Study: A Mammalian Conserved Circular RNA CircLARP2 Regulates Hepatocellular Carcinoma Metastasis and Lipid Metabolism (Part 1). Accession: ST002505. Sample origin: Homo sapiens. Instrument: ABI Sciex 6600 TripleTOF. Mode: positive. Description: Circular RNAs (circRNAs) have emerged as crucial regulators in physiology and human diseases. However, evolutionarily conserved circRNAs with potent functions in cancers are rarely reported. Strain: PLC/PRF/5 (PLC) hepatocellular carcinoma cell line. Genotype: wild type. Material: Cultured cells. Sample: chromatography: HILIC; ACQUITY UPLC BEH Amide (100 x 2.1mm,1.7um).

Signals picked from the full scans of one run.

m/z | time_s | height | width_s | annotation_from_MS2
549.4868 | 1014 | 1.5e8 | 7 |
521.4556 | 1014 | 1.1e8 | 6 |
799.6770 | 1014 | 2.6e7 | 7 |
825.6927 | 1015 | 5.3e7 | 7 | C51H94O6 [M+Na]+
846.7523 | 1016 | 4.4e8 | 9 | TG 50:3, C53H96O6 [M+NH4]+
848.7661 | 1016 | 2.5e8 | 9 |
547.4711 | 1016 | 7.9e7 | 8 | C35H63O4+
875.7870 | 1016 | 8.9e7 | 10 |
851.7081 | 1016 | 3.9e7 | 8 | C53H96O6 [M+Na]+
874.7826 | 1019 | 1.7e8 | 10 |
573.4866 | 1019 | 3.5e7 | 7 |
872.7681 | 1020 | 2.1e8 | 8 |
1423.0348 | 1021 | 2.5e7 | 8 |
577.5180 | 1021 | 1.3e8 | 8 | C37H69O4+
1406.0083 | 1021 | 4.2e7 | 8 |
1432.0235 | 1022 | 4.6e7 | 8 |
1458.0392 | 1022 | 3.3e7 | 8 |
1449.0502 | 1022 | 2.6e7 | 8 |
1475.0663 | 1022 | 2.4e7 | 8 |
369.3508 | 1023 | 1.6e8 | 6 | C27H45+
948.8001 | 1023 | 1.5e8 | 5 |
714.6169 | 1023 | 6.4e7 | 5 | CE 22:6, C49H76O2 [M+NH4]+
896.7683 | 1023 | 4.9e7 | 5 | C57H98O6 [M+NH4]+
976.8315 | 1023 | 3.4e7 | 7 |
719.5723 | 1023 | 2.5e7 | 6 |
922.7838 | 1024 | 2.1e8 | 5 |
1051.9122 | 1024 | 4.0e7 | 8 |
834.7525 | 1025 | 2.5e8 | 6 | TG 49:2, C52H96O6 [M+NH4]+
808.7371 | 1025 | 1.2e8 | 6 |
535.4712 | 1025 | 3.4e7 | 6 | C34H63O4+
563.5026 | 1025 | 3.4e7 | 7 |
589.5180 | 1026 | 2.7e7 | 7 | C38H69O4+
839.7083 | 1026 | 2.5e7 | 7 | C52H96O6 [M+Na]+
860.7683 | 1027 | 1.5e8 | 8 | TG 51:3, C54H98O6 [M+NH4]+
862.7820 | 1027 | 1.0e8 | 6 |
888.7988 | 1027 | 6.1e7 | 8 |
561.4868 | 1027 | 2.9e7 | 7 |
924.7995 | 1032 | 1.8e8 | 6 | TG 56:6, C59H102O6 [M+NH4]+
898.7839 | 1032 | 1.8e8 | 6 |
952.8288 | 1032 | 6.7e7 | 5 |
